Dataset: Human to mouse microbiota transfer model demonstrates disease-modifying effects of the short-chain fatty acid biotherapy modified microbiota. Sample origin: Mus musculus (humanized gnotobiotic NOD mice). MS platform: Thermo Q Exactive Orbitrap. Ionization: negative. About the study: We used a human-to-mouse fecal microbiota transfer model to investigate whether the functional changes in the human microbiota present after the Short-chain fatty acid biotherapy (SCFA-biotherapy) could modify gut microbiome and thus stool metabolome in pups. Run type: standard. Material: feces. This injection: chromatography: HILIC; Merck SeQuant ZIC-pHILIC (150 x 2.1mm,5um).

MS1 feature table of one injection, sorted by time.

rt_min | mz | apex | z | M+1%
0.14 | 121.0519 | 1.0e5 | - | -
0.53 | 98.9667 | 9.4e4 | - | -
0.63 | 145.0517 | 1.0e5 | - | -
0.63 | 92.0253 | 7.1e4 | - | -
0.63 | 163.0623 | 5.6e4 | - | -
0.63 | 186.0782 | 4.6e4 | - | -
0.63 | 133.0518 | 4.5e4 | - | -
0.63 | 138.0671 | 4.3e4 | - | -
0.63 | 110.0359 | 4.1e4 | - | -
0.63 | 147.0673 | 3.5e4 | - | -
0.65 | 132.0566 | 9.4e4 | - | -
0.65 | 136.0516 | 7.2e4 | - | -
0.71 | 175.0622 | 3.4e4 | - | -
0.96 | 145.0517 | 1.3e5 | - | -
0.96 | 136.0515 | 1.2e5 | - | -
0.96 | 163.0624 | 1.1e5 | - | -
0.96 | 148.0516 | 8.3e4 | - | -
0.96 | 122.0360 | 8.1e4 | - | -
0.96 | 150.0672 | 8.0e4 | - | -
0.96 | 131.0360 | 7.4e4 | - | -
0.96 | 134.0360 | 6.6e4 | - | -
0.96 | 120.0566 | 6.6e4 | - | -
0.96 | 147.0673 | 5.2e4 | - | -
0.96 | 175.0622 | 5.0e4 | - | -
0.96 | 189.0780 | 4.9e4 | - | -
0.96 | 162.0674 | 4.0e4 | - | -
0.96 | 177.0783 | 4.0e4 | - | -
0.96 | 134.0723 | 3.3e4 | - | -
0.97 | 124.0515 | 6.4e4 | - | -
0.97 | 133.0518 | 6.0e4 | - | -
0.97 | 138.0671 | 4.8e4 | - | -
0.97 | 110.0358 | 4.7e4 | - | -
0.97 | 130.0409 | 4.7e4 | - | -
0.97 | 105.0457 | 4.0e4 | - | -
0.97 | 186.0780 | 3.9e4 | - | -
0.97 | 173.0827 | 2.9e4 | - | -
1.04 | 299.8821 | 3.4e4 | - | -
1.18 | 121.0519 | 1.0e5 | - | -
1.18 | 136.0515 | 9.9e4 | - | -
1.51 | 408.8541 | 5.3e4 | - | -
